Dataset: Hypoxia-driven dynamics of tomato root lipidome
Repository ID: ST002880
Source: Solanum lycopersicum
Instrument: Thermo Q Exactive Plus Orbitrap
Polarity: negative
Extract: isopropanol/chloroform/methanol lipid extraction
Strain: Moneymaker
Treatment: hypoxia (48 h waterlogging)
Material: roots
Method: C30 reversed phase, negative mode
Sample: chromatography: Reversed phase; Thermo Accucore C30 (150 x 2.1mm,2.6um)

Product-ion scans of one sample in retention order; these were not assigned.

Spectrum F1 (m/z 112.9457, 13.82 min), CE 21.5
68.9942 = 100

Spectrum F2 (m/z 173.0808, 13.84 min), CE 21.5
99.9242 = 8
111.0801 = 51
143.8750 = 7
173.0810 = 100

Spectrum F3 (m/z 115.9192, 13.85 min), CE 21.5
70.9449 = 2
97.9299 = 1
99.9243 = 11
115.9193 = 100

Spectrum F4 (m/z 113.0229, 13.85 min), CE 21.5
68.9942 = 100

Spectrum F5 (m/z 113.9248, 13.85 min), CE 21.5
68.9942 = 100
69.9975 = 85
97.9294 = 6
103.0082 = 3
113.9248 = 60

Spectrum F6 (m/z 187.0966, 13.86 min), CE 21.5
86.0756 = 3
115.9199 = 4
125.0959 = 44
142.8972 = 5
143.8976 = 6
158.8923 = 5
159.8931 = 11
187.0966 = 100

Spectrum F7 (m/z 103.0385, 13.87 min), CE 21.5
57.0331 = 100
59.0121 = 15
103.0385 = 27

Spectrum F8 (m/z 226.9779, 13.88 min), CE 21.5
56.9267 = 6
68.9940 = 10
112.9840 = 100

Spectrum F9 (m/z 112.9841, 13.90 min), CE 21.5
68.9942 = 100
112.9841 = 10

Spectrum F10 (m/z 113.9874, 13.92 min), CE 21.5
68.9942 = 100
69.9975 = 79
70.9048 = 17
97.9298 = 4
106.0071 = 3
113.9875 = 16

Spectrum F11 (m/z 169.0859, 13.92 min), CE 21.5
71.0487 = 9
102.0272 = 8
125.0957 = 100
169.0855 = 44

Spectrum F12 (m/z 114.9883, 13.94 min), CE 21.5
68.9942 = 74
71.9299 = 7
96.9050 = 8
97.9297 = 10
99.9243 = 100
114.9885 = 9

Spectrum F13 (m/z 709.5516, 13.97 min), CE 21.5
241.2168 = 33
288.2923 = 100
438.2621 = 7
709.5513 = 47

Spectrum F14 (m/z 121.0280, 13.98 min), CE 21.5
53.0939 = 3
65.9940 = 3
70.4748 = 19
121.0280 = 100

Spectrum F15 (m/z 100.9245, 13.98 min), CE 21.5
59.9590 = 3
87.9862 = 3
100.9245 = 100

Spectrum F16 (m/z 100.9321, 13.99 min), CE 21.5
61.0307 = 2
100.9321 = 100

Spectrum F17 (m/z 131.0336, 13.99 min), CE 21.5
54.0168 = 13
59.0423 = 13
70.0215 = 48
70.0258 = 100
85.0642 = 27
87.0434 = 43
99.9242 = 49
113.9247 = 65

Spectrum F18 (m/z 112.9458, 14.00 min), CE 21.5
68.9942 = 100

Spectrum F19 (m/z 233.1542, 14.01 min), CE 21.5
168.8475 = 1
188.9428 = 2
208.8528 = 1
233.1541 = 100

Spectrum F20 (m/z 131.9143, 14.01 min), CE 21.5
99.9241 = 12
100.9320 = 5
115.9192 = 100
128.0198 = 3

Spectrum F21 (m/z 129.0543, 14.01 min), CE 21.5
51.9532 = 53
56.7444 = 54
85.0280 = 86
88.3084 = 52
97.2654 = 100

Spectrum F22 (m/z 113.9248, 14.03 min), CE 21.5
68.9942 = 100
69.9975 = 90
70.9434 = 15
70.9471 = 3
97.9297 = 8
113.9248 = 58

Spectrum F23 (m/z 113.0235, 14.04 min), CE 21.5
68.9942 = 100

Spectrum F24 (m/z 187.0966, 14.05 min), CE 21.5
115.9189 = 6
125.0957 = 41
142.8969 = 9
143.8978 = 9
158.8920 = 11
159.8925 = 18
187.0966 = 100

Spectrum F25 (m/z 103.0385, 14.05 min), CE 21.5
57.0330 = 100
59.0485 = 26
100.9243 = 17
103.0384 = 37

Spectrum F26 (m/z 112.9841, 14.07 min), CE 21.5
68.9942 = 100
112.9841 = 10

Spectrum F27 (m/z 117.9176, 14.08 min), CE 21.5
53.0242 = 3
92.9990 = 3
97.9919 = 4
99.9242 = 100
100.9242 = 12
101.9226 = 4
117.9177 = 44

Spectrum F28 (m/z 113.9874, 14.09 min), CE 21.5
59.0486 = 3
68.9942 = 100
69.9975 = 85
70.9195 = 6
70.9239 = 11
97.9296 = 7
113.9877 = 18

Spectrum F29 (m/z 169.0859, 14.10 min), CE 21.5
70.9009 = 33
71.0486 = 6
85.9902 = 5
97.0643 = 6
101.9607 = 5
125.0958 = 100
169.0857 = 43

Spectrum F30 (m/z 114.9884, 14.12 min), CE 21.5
51.0275 = 6
64.9640 = 6
68.9942 = 68
69.9373 = 7
97.9296 = 9
99.9242 = 100
100.8923 = 6
114.9887 = 7

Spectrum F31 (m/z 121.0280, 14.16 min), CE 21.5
52.8290 = 3
54.5046 = 3
56.0150 = 3
59.7746 = 3
60.4363 = 4
71.2061 = 19
96.6904 = 3
121.0281 = 100

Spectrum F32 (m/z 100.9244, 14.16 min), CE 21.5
52.9602 = 3
95.8627 = 3
100.9245 = 100

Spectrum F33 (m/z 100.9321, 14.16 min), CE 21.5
88.8853 = 2
100.9321 = 100

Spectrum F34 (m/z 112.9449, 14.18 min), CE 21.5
68.9942 = 100

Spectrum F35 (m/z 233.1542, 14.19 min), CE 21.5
54.9569 = 2
62.0742 = 1
101.8706 = 2
233.1541 = 100

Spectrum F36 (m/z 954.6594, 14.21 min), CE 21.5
219.0453 = 4
277.2168 = 32
279.2323 = 37
736.4916 = 100

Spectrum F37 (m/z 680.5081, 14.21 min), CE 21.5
68.9942 = 15
101.0771 = 3
112.9840 = 100
225.9078 = 3
295.9951 = 3
307.1317 = 3
323.0271 = 4

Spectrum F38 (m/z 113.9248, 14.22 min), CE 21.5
68.9942 = 100
69.9975 = 81
70.9416 = 13
70.9458 = 9
97.9296 = 7
113.9247 = 59

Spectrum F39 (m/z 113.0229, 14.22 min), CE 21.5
68.9942 = 100

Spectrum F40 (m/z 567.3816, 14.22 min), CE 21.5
57.9278 = 2
63.0438 = 5
108.9827 = 3
225.0666 = 3
438.5194 = 2
521.3408 = 11
567.3815 = 100

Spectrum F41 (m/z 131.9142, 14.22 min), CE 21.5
60.9452 = 4
99.9242 = 15
100.9322 = 7
115.9193 = 100

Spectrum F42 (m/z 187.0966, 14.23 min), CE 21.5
113.9247 = 3
125.0958 = 49
142.8969 = 8
143.8976 = 9
158.8919 = 10
159.8926 = 15
176.1736 = 3
187.0967 = 100

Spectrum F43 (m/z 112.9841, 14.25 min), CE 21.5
68.9942 = 100
112.9840 = 11

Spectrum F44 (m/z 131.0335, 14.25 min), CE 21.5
85.0643 = 24
87.0434 = 66
99.9241 = 63
113.9246 = 100
131.0334 = 51

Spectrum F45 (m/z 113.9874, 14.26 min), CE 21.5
68.9942 = 100
69.9975 = 93
97.9297 = 10
98.1118 = 4
107.8495 = 4
113.9873 = 21

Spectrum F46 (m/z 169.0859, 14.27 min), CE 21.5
70.8990 = 38
77.0208 = 7
125.0958 = 100
169.0860 = 38

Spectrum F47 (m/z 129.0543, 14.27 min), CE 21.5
54.1180 = 45
71.1905 = 43
85.0279 = 58
97.2646 = 100
97.2706 = 80
111.5459 = 54
119.7783 = 43

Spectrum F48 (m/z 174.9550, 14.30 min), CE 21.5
146.9598 = 100
174.9551 = 20

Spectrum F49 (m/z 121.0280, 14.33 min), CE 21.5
50.4346 = 4
57.8294 = 4
63.3385 = 3
70.4766 = 29
101.2420 = 4
102.4509 = 4
121.0280 = 100

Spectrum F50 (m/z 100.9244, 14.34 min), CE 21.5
63.7180 = 3
65.8656 = 4
71.2116 = 13
71.2155 = 6
100.9245 = 100

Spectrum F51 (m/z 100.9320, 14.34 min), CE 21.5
99.9243 = 40
100.9244 = 48
100.9320 = 100
101.0229 = 2

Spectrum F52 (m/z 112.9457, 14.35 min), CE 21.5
68.9942 = 100

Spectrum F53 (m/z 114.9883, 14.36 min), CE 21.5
68.9941 = 80
97.9295 = 9
99.9242 = 100

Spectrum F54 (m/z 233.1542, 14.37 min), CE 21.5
77.0515 = 1
137.9791 = 1
188.9420 = 2
233.1542 = 100

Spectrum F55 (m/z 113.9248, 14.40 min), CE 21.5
68.9941 = 100
69.9975 = 89
97.9295 = 6
113.9248 = 45

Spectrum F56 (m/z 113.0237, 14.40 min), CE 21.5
68.9941 = 100

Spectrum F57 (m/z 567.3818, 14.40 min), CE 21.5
57.9950 = 5
63.0437 = 8
64.0228 = 5
127.9240 = 6
147.1540 = 6
407.8173 = 5
515.2575 = 5
521.3393 = 9
567.3796 = 100

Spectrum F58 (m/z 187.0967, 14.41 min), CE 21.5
73.0850 = 3
113.9243 = 4
125.0957 = 36
142.8968 = 6
143.8975 = 10
158.8920 = 8
159.8928 = 13
187.0967 = 100

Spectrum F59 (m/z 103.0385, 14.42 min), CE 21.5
57.0330 = 22
59.0485 = 6
69.0308 = 100
94.1294 = 3
100.9245 = 6
103.0384 = 7

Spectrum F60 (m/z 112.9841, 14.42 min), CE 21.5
68.9942 = 100
112.9841 = 10

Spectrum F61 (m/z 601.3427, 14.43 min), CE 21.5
61.8279 = 4
62.8168 = 4
62.8198 = 7
70.2425 = 17
70.2468 = 13
97.2678 = 3
172.5746 = 3
311.5533 = 4
370.2021 = 4
565.3669 = 100

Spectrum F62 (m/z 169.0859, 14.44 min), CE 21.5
59.7153 = 6
71.2137 = 32
125.0956 = 100
169.0862 = 37

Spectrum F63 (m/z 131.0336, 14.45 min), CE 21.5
87.0437 = 100
99.9241 = 43
113.9250 = 72
131.0342 = 26

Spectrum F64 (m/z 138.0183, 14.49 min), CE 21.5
61.2612 = 6
71.2148 = 31
72.4178 = 10
80.3973 = 7
93.2590 = 8
108.0202 = 13
138.0183 = 100

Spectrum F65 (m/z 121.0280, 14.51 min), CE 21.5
54.9222 = 3
68.9132 = 3
85.0267 = 4
121.0281 = 100

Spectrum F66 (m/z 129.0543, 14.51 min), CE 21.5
54.7337 = 21
61.8654 = 19
61.9602 = 19
65.5842 = 18
71.2139 = 100
85.0279 = 37
111.5298 = 20

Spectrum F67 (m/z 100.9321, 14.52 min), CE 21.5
71.2344 = 14
84.1754 = 3
100.9320 = 100

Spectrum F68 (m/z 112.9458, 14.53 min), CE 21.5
68.9942 = 100

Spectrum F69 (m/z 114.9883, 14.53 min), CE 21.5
61.9052 = 9
68.9941 = 100
99.9240 = 76
101.9263 = 9
114.9880 = 14

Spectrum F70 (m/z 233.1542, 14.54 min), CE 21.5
56.0661 = 1
83.0485 = 2
97.9356 = 1
233.1542 = 100

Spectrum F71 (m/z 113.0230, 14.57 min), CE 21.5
68.9942 = 100

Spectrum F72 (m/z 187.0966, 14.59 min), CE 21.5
109.8599 = 3
115.9191 = 4
125.0958 = 48
142.8970 = 7
143.8973 = 10
158.8920 = 7
159.8922 = 13
187.0967 = 100

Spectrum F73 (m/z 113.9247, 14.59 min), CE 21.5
68.9942 = 100
69.9975 = 94
71.0645 = 11
113.9248 = 34

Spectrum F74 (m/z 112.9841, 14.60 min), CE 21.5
68.9941 = 100
112.9840 = 11

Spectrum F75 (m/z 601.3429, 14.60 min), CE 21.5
62.8197 = 6
64.0671 = 3
71.2146 = 20
565.3652 = 100

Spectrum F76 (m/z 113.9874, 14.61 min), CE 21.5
57.0329 = 4
68.9942 = 100
69.9975 = 88
70.9022 = 18
113.9875 = 22

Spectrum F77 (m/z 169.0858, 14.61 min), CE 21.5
51.8261 = 7
54.3587 = 6
65.4942 = 6
66.7321 = 6
71.0487 = 7
71.2148 = 26
125.0957 = 100
169.0856 = 38

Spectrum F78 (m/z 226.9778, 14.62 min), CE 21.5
69.0755 = 100
92.0043 = 4
112.9841 = 64
115.9200 = 3
218.0981 = 4

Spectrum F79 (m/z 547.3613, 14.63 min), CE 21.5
68.9940 = 10
71.2130 = 16
112.9841 = 100
286.6244 = 3
292.9575 = 3

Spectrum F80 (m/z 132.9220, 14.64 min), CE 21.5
100.9323 = 6
115.9192 = 100
116.9195 = 6
132.9219 = 23

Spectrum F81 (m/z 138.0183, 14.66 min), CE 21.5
65.0028 = 6
108.0202 = 15
138.0184 = 100

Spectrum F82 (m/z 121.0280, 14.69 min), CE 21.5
54.2418 = 3
70.8327 = 4
70.8369 = 12
73.3804 = 3
93.1616 = 3
121.0280 = 100

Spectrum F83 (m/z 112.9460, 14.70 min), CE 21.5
68.9942 = 100

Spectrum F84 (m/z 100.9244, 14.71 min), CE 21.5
72.0920 = 4
100.9244 = 100

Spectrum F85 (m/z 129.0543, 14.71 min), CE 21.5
51.9857 = 97
83.8974 = 82
85.0280 = 88
129.0529 = 100

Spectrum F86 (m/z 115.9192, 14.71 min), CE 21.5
99.9243 = 11
115.9192 = 100

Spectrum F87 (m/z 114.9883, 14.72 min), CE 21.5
68.9942 = 100
71.8773 = 8
97.9297 = 10
99.9242 = 83
114.9881 = 13

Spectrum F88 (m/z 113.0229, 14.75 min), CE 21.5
68.9942 = 100

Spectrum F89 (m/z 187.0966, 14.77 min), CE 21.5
70.9919 = 3
125.0958 = 46
126.0990 = 5
130.8835 = 4
130.9804 = 4
142.8969 = 7
143.8978 = 10
158.8922 = 11
159.8926 = 11
187.0967 = 100

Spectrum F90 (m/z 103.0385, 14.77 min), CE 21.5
57.0330 = 100
59.0486 = 21
92.1237 = 14
100.9243 = 24
103.0384 = 26

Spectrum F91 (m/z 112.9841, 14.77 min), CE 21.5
68.9942 = 100
112.9841 = 10

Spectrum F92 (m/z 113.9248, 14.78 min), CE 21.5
68.9942 = 100
69.9975 = 94
71.0650 = 15
113.9247 = 35

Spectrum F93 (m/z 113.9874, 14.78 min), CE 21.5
59.0486 = 5
68.9941 = 100
69.9975 = 82
70.9004 = 8
70.9046 = 6
97.9298 = 6
113.9873 = 14

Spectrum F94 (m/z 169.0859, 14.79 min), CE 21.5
71.0485 = 9
123.0803 = 8
125.0957 = 100
151.9534 = 6
169.0856 = 37

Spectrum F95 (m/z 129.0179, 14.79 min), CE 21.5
53.5945 = 30
54.4276 = 29
71.2104 = 100
71.2145 = 89
85.0280 = 42

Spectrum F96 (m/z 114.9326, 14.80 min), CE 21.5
54.0474 = 8
68.0332 = 7
68.9941 = 97
73.8736 = 6
79.9026 = 6
97.9298 = 10
99.9242 = 58
114.9325 = 100

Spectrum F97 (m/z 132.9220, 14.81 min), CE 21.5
71.0998 = 6
100.9318 = 5
115.9192 = 100
116.9193 = 5
132.9219 = 24

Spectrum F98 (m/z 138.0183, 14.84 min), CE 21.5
62.8462 = 5
66.2395 = 5
69.6173 = 5
70.5371 = 40
108.0205 = 10
138.0183 = 100

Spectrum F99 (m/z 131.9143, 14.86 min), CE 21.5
85.9395 = 3
99.9242 = 9
100.9323 = 4
115.9193 = 100

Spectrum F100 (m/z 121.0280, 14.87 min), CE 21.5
54.5760 = 4
70.3198 = 32
75.3771 = 4
97.2683 = 3
100.2388 = 4
121.0280 = 100
